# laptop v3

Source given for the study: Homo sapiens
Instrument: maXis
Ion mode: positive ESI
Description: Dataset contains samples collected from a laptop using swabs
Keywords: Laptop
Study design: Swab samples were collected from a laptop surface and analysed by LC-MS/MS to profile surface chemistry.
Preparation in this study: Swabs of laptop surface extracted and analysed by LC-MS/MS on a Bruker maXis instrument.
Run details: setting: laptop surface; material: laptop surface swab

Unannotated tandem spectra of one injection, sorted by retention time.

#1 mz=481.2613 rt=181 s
- dominant [above 30% of base peak]: 137.0600,481.2621
- intermediate [10-30%]: 181.0533,194.0766,197.0539,211.0806,222.0704,239.0645,240.0877,242.0923,265.0808,267.1551,269.0793,297.1069,298.1185
- minor [below 10%]: 133.1052,174.0669,176.0473,221.0598,224.0883,225.0983,233.0581,236.1485,253.0879,255.0806,267.1014,271.0978,271.1334,277.0872,283.0896,285.1136,286.1087,315.1259,329.1392,390.2434,433.1589

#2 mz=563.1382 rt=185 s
- dominant [above 30% of base peak]: 213.0422,563.1337
- intermediate [10-30%]: 68.9777,110.9742,150.9024,173.0648,177.0161,177.0637,181.0484,186.0714,195.0315,219.0591,221.0382,222.0445,231.0507,247.0269,267.1586,285.0482,295.1531,307.1408,323.1570,325.1572,330.1539,337.1299,349.1762,365.0822,365.1375,366.0927,387.1330,503.1064
- minor [below 10%]: 141.0509,169.0698,220.0979,259.1138,262.0799,271.0925

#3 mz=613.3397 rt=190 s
- dominant [above 30% of base peak]: 613.3415
- intermediate [10-30%]: 181.0483
- minor [below 10%]: 98.0096,114.0726,123.0444,137.0599,167.0682,177.0555,185.1716,199.0606,209.1143,213.1297,225.1221,226.1091,251.0802,259.0590,265.1110,267.1524,269.0945,281.0766,291.1165,293.1383,305.1372,311.1059,335.1663,337.1526,347.1327,351.1829,351.2165,352.1732,353.1936,354.1803,355.1349,397.1397,504.1855,552.4993

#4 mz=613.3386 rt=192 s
- dominant [above 30% of base peak]: 181.0499,369.2223,613.3394
- intermediate [10-30%]: 151.0424,152.0428,169.0620,175.0690,182.0615,192.0509,206.0510,212.9585,218.0788,221.0824,225.0879,231.1244,249.1390,265.1114,267.1574,268.1612,270.1275,295.0928,295.1270,311.1450,316.1386,325.0961,328.1422,333.1378,333.1654,351.1754,353.9897,365.1416,367.1700,367.2047,370.2177,411.2441
- minor [below 10%]: 193.0442

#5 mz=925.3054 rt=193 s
- dominant [above 30% of base peak]: 505.1284,922.0131
- intermediate [10-30%]: 162.0263,249.1085,321.9276,506.1404,677.9835,923.0143
- minor [below 10%]: 128.9674,161.0331,167.0756,191.0764,206.0565,231.1030,234.0720,236.9680,250.1152,257.9529,268.9242,335.0638,367.0907,387.2086,433.9515,442.1673,472.1351,503.1593,507.1367,508.1384,545.9641,547.2073,548.2101,551.1730,566.9700,577.1836,607.0981,789.9876

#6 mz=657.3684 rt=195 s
- dominant [above 30% of base peak]: 181.0502,657.3636
- intermediate [10-30%]: 148.0940,151.0397,152.0426,163.0789,183.0473,207.0996,209.0846,215.0731,219.1023,237.1486,243.0597,251.0973,253.0801,257.0466,267.1538,267.1616,277.1247,283.0955,293.1298,295.0942,327.1793,337.1089,346.0910,353.1554,356.1025,413.2057,427.1554,482.2315
- minor [below 10%]: 153.0529,156.0755,220.1360,225.1145,235.1096,337.1376

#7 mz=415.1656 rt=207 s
- dominant [above 30% of base peak]: 167.0708,209.0494,227.0586,245.0691
- intermediate [10-30%]: 50.0691,75.8719,91.0546,104.8989,105.0803,107.0512,109.1032,117.0713,119.0166,145.0608,152.0453,153.0223,155.0633,164.0604,165.0246,168.0606,171.0510,171.1342,173.0612,181.1192,185.1341,211.0996,219.0784,223.0282,228.0392,233.0755,235.0986,271.1539,284.1659,381.2300,387.1857,412.2408

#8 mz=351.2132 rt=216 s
- dominant [above 30% of base peak]: 349.1999,351.2143
- intermediate [10-30%]: 65.9625,91.0544,96.8731,98.9786,101.0788,121.0642,125.0594,130.9987,133.1032,135.0858,136.9830,143.0914,145.0294,156.0531,164.0677,167.0716,191.1560,193.0633,201.0181,207.0738,221.0396,227.1118,229.0729,238.0282,251.1004,252.1350,265.1952,273.0859,277.1717,293.1742,333.1972,335.1801,335.2238,349.1530

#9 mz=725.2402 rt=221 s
- dominant [above 30% of base peak]: 725.2404
- intermediate [10-30%]: 157.0996,219.1454,245.1479,265.1369,267.1027,277.1531,287.0724,307.1413,365.2060,367.2050,368.2064,383.1432,420.2444,455.2348
- minor [below 10%]: 105.9236,125.0652,137.0574,181.0841,189.1434,192.0492,197.1239,201.0632,202.1608,215.0868,230.0702,231.1362,283.0951,299.1648,349.1013,359.1777,400.1452,451.2620,533.3156,722.4232,723.2626

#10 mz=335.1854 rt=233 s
- dominant [above 30% of base peak]: 88.8744,93.0695,101.0231,105.0682,107.0510,117.0614,119.0882,126.0486,131.1766,133.1035,151.0369,152.1067,156.0808,157.0437,161.0612,163.0103,169.0673,176.0545,177.9912,183.0352,187.8661,203.0414,207.0972,209.0678,211.0738,231.9355,233.0756,234.8306,237.1080,239.1407,257.3055,262.2218,288.1050,292.2239,311.0576,317.1509

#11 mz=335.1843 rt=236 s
- dominant [above 30% of base peak]: 335.1825
- intermediate [10-30%]: 135.0812,138.9779,141.0674,155.0464,157.0560,257.9885,266.0738
- minor [below 10%]: 107.0791,122.0444,128.0613,132.0433,134.0664,137.0611,141.1147,145.0655,145.1039,151.1149,159.1212,163.1218,167.0677,169.0154,173.0698,177.0875,178.9899,198.9739,203.1072,210.0492,215.1375,220.0861,230.1278,274.0899,294.7444,307.1870,322.0814,333.0978

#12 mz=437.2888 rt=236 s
- dominant [above 30% of base peak]: 435.2400,437.2841
- intermediate [10-30%]: 91.0527,111.0915,121.0688,123.1254,145.1039,172.9992,191.1095,211.0559,217.0346,225.0832,235.0917,258.1416,277.1345,335.1801,337.1640,377.2281,418.2074,419.2874
- minor [below 10%]: 130.0743,139.0647,149.0681,155.0315,156.0558,181.0737,211.0664,237.1037,237.9672,239.1496,311.1484,335.3153,336.1534,358.2224,362.0489,378.2657

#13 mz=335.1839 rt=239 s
- dominant [above 30% of base peak]: 277.1694,335.1823
- intermediate [10-30%]: 51.0320,66.9532,105.0722,119.0513,130.0403,139.0602,149.0566,149.0857,152.0552,154.0775,159.0486,170.0591,172.1217,175.1113,177.1248,181.0471,181.0980,183.0567,188.1388,190.0639,195.1194,202.0542,205.1246,217.1696,225.0494,227.0645,242.0957,259.1653,260.1297,264.9207,277.0280,277.1373,332.8842,333.2022

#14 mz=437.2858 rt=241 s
- dominant [above 30% of base peak]: 435.2374,437.2882
- intermediate [10-30%]: 122.0728,167.0023,187.1169,241.0968,251.1619,281.1367,321.1654,417.2644,419.2655,435.2647
- minor [below 10%]: 91.0678,95.0557,139.0505,150.0070,179.0403,179.0722,181.0490,193.8101,197.0648,201.1168,204.7569,209.0800,218.1725,225.9626,267.1093,281.0866,282.1345,286.0862,307.1762,332.1219,336.0983,365.2012,413.8568,420.1508

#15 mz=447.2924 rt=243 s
- dominant [above 30% of base peak]: 447.2927
- intermediate [10-30%]: 163.1142,175.0769,223.0817,239.1343,249.1434,249.1949,251.1691,430.1349
- minor [below 10%]: 105.0721,113.0578,133.0208,147.1181,185.0854,191.0748,191.1426,193.0829,204.1061,210.0464,235.0997,237.0601,247.1587,250.1608,251.1277,269.1740,277.1503,279.1391,333.9477,347.1873,353.1185,405.2451,413.2144,429.1820,433.2221,433.2543,445.2100

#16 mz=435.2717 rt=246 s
- dominant [above 30% of base peak]: 435.2691
- intermediate [10-30%]: 167.0694,335.1804,417.2557,433.2312
- minor [below 10%]: 78.8875,90.0272,105.0666,111.0476,121.0535,156.0509,163.1092,177.0506,181.0432,182.1001,191.0652,197.1215,203.0394,207.1286,215.1523,217.2164,234.1119,235.1140,248.1654,249.1463,251.1238,277.1040,307.3580,321.1636,323.0338,335.1007,351.1855,351.1994,361.1416,389.2231,420.2762

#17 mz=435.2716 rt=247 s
- dominant [above 30% of base peak]: 435.2710
- intermediate [10-30%]: 251.1275,349.2317,377.2304,417.2636,418.2523,433.2172,433.2676
- minor [below 10%]: 110.1065,119.0880,124.9680,132.1027,163.0684,166.0663,166.1196,181.0897,193.0911,193.1187,199.0819,218.8046,229.0942,233.0874,233.1178,234.0690,236.0721,244.0982,244.1665,262.1441,293.1794,297.0639,317.1796,335.1791,375.2585,376.2338,377.1813,432.2488

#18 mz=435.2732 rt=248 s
- dominant [above 30% of base peak]: 435.2696
- intermediate [10-30%]: 115.0666,121.0686,122.0596,124.0537,125.0346,137.0644,142.0775,147.0432,158.8527,162.8068,167.0705,179.1147,181.0485,187.0407,189.0844,205.1228,212.1204,232.0773,235.1775,245.1336,247.0958,249.1412,253.0800,261.1106,266.0735,295.1539,304.1585,319.1487,321.1716,343.0936,383.2860,417.2207,417.2560,433.2137,433.2536

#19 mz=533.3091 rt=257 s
- dominant [above 30% of base peak]: 191.1091,235.0889,261.1075,267.1656,277.1414,291.1572,307.1548,309.1668,337.2022,351.2142,379.2079,419.2260,421.2632,531.2428,531.2891,533.3121
- intermediate [10-30%]: 85.0616,135.1158,147.1395,158.1141,162.8958,167.0694,177.0898,179.0561,211.0674,228.1858,243.0550,307.1086,313.1293,322.3984,327.1158,333.1614,335.1810,363.2296,475.3142,505.1842

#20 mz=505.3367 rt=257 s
- dominant [above 30% of base peak]: 267.1545,505.3319
- intermediate [10-30%]: 99.0478,106.0382,109.1071,115.0772,121.0992,134.0661,143.0747,151.1782,162.0768,169.0802,212.0884,223.0693,225.0987,227.1717,229.0909,233.1295,234.0808,239.0661,247.0831,250.1590,251.1066,253.0811,261.1080,263.0588,265.1140,268.1544,283.0929,305.1718,309.1447,333.1536,349.2088,378.2260,472.2038,503.2906

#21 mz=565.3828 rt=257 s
- dominant [above 30% of base peak]: 563.3509
- intermediate [10-30%]: 137.0614,179.1004,267.1624,291.1261,325.1652,333.2017,335.0993,365.1321,367.1207,422.2480
- minor [below 10%]: 138.0976,148.0890,162.0692,171.0402,175.0975,193.0838,195.0632,211.0616,215.0729,223.0958,241.1707,244.1226,247.1314,283.0883,307.1075,337.0972,344.1217,349.1576,349.2028,353.2252,366.1351,403.2474,417.6677,448.2609,562.3401

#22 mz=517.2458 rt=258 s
- dominant [above 30% of base peak]: 93.0704,95.0869,111.0769,126.9096,131.0851,137.0577,147.0362,153.0523,179.0379,183.0692,189.1136,191.0684,201.0805,201.1312,203.1470,211.0770,229.1306,235.1472,245.1527,248.1445,251.1208,259.0947,261.1022,277.0945,277.1437,279.1368,279.1667,281.2071,282.1837,286.1404,292.3325,327.1978,331.1538,355.1957,363.2191,501.3076

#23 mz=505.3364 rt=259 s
- dominant [above 30% of base peak]: 505.3316
- intermediate [10-30%]: 116.8441,161.1015,227.1319,246.0660,259.0995,267.1548,282.1192,334.1113,503.2577,503.2976
- minor [below 10%]: 99.0461,105.0681,106.0733,127.0776,133.0667,134.0319,224.0519,229.0824,235.0773,256.1010,261.1134,269.1252,289.0540,294.0963,307.1684,309.2189,313.1898,357.1583,390.1848,404.2975,428.1674,458.2189,475.2649,480.0149,489.2830

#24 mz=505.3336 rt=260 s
- dominant [above 30% of base peak]: 503.2955,505.3296
- intermediate [10-30%]: 74.9773,91.0546,106.0794,113.0620,119.0902,132.1073,146.9734,167.0950,181.0630,191.0574,192.1115,195.1061,205.0845,208.2375,249.1526,251.1511,253.0926,263.0945,267.1518,268.1831,276.0701,282.1448,283.0952,297.1048,303.8400,308.1253,333.1632,371.1100,372.2448,389.2347,411.1312,452.4058,489.3015,503.2157

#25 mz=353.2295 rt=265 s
- dominant [above 30% of base peak]: 351.2132,353.2296
- intermediate [10-30%]: 87.0632,91.0602,92.0591,95.0479,97.0611,109.0905,119.0879,128.8929,141.0672,142.0799,147.1252,150.0484,151.0791,165.0779,181.1002,183.0079,187.1305,203.1042,205.0671,209.1134,209.1479,219.0368,224.1399,224.1757,227.1479,229.0880,231.0455,237.0567,281.0699,289.1279,290.0822,291.1534,291.2009,315.2020

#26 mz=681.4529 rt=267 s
- dominant [above 30% of base peak]: 351.2116,353.2292,354.2325
- minor [below 10%]: 95.9594,117.0674,144.0825,153.1306,157.0939,159.1007,169.1004,171.0949,178.0565,181.1080,188.1108,191.0749,195.0103,238.1722,301.0760,315.1769,321.1356,323.1128,325.1929,335.1751,337.1048,337.1924,347.1827,349.2007,351.1253,355.1383,355.2303,365.1815,403.2354,437.2440,439.2172,555.2880,679.3844

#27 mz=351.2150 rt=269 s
- dominant [above 30% of base peak]: 351.2120
- intermediate [10-30%]: 82.8914,97.0670,98.9787,103.0072,110.9762,123.0767,124.0825,128.0612,149.0514,149.1024,159.0458,161.0609,178.1235,188.0620,190.0799,191.1424,198.1807,203.0277,203.8729,207.1426,211.0647,225.0817,227.0618,228.1560,249.1381,257.0881,291.2112,293.2269,310.7309,317.2034,320.1497,333.2645,348.2585,349.1859,349.2389

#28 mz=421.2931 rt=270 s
- dominant [above 30% of base peak]: 419.2343,419.2751,421.2906
- intermediate [10-30%]: 52.0311,113.0619,130.0740,138.0931,142.0776,163.0379,171.8996,172.0796,172.0978,179.8741,180.1382,198.1023,204.0859,205.0672,207.0567,209.1192,209.2285,211.1369,212.0886,233.0873,251.1730,261.1565,266.0930,293.1120,323.1276,324.1373,328.2701,352.1257,361.2015,361.2296,362.2510,403.2851,418.2164

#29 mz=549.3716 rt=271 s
- dominant [above 30% of base peak]: 335.1812,547.3590,549.3744
- intermediate [10-30%]: 67.0263,128.0949,137.0622,140.0559,173.0991,191.0687,196.1062,227.1269,249.1397,251.1272,259.7669,267.2166,271.1380,279.1584,297.1490,309.1747,321.1990,336.1862,375.2237,431.2321,433.2745,434.2146,447.2402,546.2913,546.3583,547.2993,547.3112,547.4213
- minor [below 10%]: 167.1102,321.1681,330.7355,391.2219,471.3318

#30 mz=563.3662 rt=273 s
- dominant [above 30% of base peak]: 445.2516,561.3375,563.3644
- intermediate [10-30%]: 135.0396,193.1286,251.1154,267.1653,293.1758,305.1686,333.1995,335.1895,337.2027,351.2180,361.1848,363.2158,365.1957,446.2638,447.2390,447.2870,448.2756,505.2623,545.3495,547.3538,560.3173,560.3657,561.4035
- minor [below 10%]: 58.8996,103.0516,127.0729,293.1387,297.1066,315.3397,347.1931,393.2224,419.2423,503.2966

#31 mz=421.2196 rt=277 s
- dominant [above 30% of base peak]: 419.2418
- intermediate [10-30%]: 105.0690,107.0893,155.0908,162.0972,165.0805,169.0954,185.0959,186.1118,198.1386,199.1195,211.0964,212.1060,217.0841,217.1134,219.0663,219.1178,229.0759,233.1144,242.0518,247.1364,256.0962,262.0344,265.1466,271.1707,277.1620,280.1006,301.1315,304.1897,305.1893,319.1648,336.0909,364.2045,375.2581,419.3095,419.3766

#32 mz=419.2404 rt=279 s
- dominant [above 30% of base peak]: 419.2403
- intermediate [10-30%]: 133.0759,169.0129,181.1192,185.1031,227.1242,234.1126,275.1247,282.1315,331.2098,417.2240,417.2594
- minor [below 10%]: 72.0466,105.0314,107.0133,159.0736,165.0526,171.9989,173.0620,187.0873,191.1344,201.1368,203.1131,205.1472,218.1757,222.0760,226.1124,228.1653,279.1202,293.1660,308.1498,320.1656,333.2358,366.1773,367.2321,401.2803

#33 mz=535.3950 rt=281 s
- dominant [above 30% of base peak]: 533.2978,533.3757,535.3944
- intermediate [10-30%]: 121.1043,122.0704,124.9979,143.0793,147.1219,149.0924,151.0645,161.0974,171.0296,183.1045,184.0765,189.1304,191.0666,196.0697,210.0458,211.0874,251.1221,253.1303,259.1003,262.2079,275.1272,279.1791,331.1473,333.1702,349.1788,352.7178,355.1270,360.1812,403.2470,419.2376,515.3144,533.3144,533.3245

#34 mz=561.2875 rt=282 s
- dominant [above 30% of base peak]: 227.1273,228.1324,277.1505,277.1762,335.2139,338.1805,350.2150,359.1777,361.1906,373.1810,445.2571,447.2676,505.3012,559.3207
- intermediate [10-30%]: 123.0412,155.1083,157.1204,171.1389,217.1571,321.1976,337.1025,339.1633,345.1968,348.1780,348.2060,350.1270,353.1714,365.1404,367.2119,371.1457,384.1892,387.2033,397.2248,416.2352,417.2351,545.3154

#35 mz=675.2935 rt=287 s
- dominant [above 30% of base peak]: 335.2170,336.2257,349.1431,349.1956,351.1587,475.2796
- intermediate [10-30%]: 131.0487,137.1459,153.0273,161.1339,183.1234,228.1318,229.1270,236.1145,245.1210,279.1321,301.1762,305.1475,309.1424,321.0823,321.2121,331.1830,333.2101,337.1049,347.1840,350.1435,351.2182,353.1964,363.1908,365.1375,365.1914,379.2019,464.1836,535.1885,561.3097,673.3530

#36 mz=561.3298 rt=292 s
- dominant [above 30% of base peak]: 559.3203,561.3361
- intermediate [10-30%]: 99.0440,139.1115,145.1014,149.1364,153.0886,159.1161,171.1030,208.1169,213.1071,224.0686,227.1277,251.1241,267.1580,291.1878,295.1507,307.1834,308.2054,323.2099,349.2000,351.2247,361.2370,383.1943,401.2259,403.2527,421.2630,443.3074,447.2790,463.2727,491.2996,503.3052,505.3154,543.2622,543.3099,559.2274

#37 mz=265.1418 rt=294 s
- dominant [above 30% of base peak]: 105.0637,109.0643,114.9527,131.0772,145.0389,151.0218,152.1087,159.0657,161.0935,165.1162,169.0358,170.9648,187.0814,189.0886,194.1118,210.1468,246.1432,249.0783,263.0793,263.1624,265.1436
- intermediate [10-30%]: 103.0515,110.9740,123.0700,134.0961,136.0976,149.0877,158.0741,162.0945,163.1469,166.0655,172.0455,183.8426,202.1671,213.1322,238.2214

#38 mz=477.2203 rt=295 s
- dominant [above 30% of base peak]: 405.1963,477.2230
- intermediate [10-30%]: 99.0428,118.0636,121.0423,127.0078,127.1087,149.1216,149.1459,151.0486,152.0474,163.1088,168.0419,173.0930,185.1417,192.0973,199.1530,205.0808,205.1239,237.1116,240.1527,241.1398,249.1441,268.9973,269.1865,286.1834,292.1822,305.1440,317.1633,318.1777,333.1758,406.1995,407.2004,475.2559,475.3029,475.3217

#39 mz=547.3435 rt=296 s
- dominant [above 30% of base peak]: 545.3431,547.3511
- intermediate [10-30%]: 121.1188,125.0033,128.8544,153.1306,159.1208,163.1127,165.0906,177.0884,180.0046,186.1985,207.0966,211.1511,237.1545,239.0969,241.1552,246.1993,266.1024,278.1876,281.1588,316.2016,321.1678,323.1772,325.1629,329.1855,363.1366,405.2206,406.2219,407.2477,430.2760,431.2786,432.2695,442.2481,487.3169,491.3153

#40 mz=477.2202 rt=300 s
- dominant [above 30% of base peak]: 137.0596,333.1812,405.1969,406.2003,477.2192
- intermediate [10-30%]: 95.0478,125.0656,133.9993,135.1142,138.0602,143.0841,158.1065,161.1641,165.0164,174.1410,183.1368,194.0867,197.0905,205.1381,212.1590,230.1605,257.1419,262.1114,265.2241,293.0898,297.0184,300.0866,301.2244,334.1831,344.2212,383.2311,387.2981,433.2821,444.2282,475.2504,475.2951
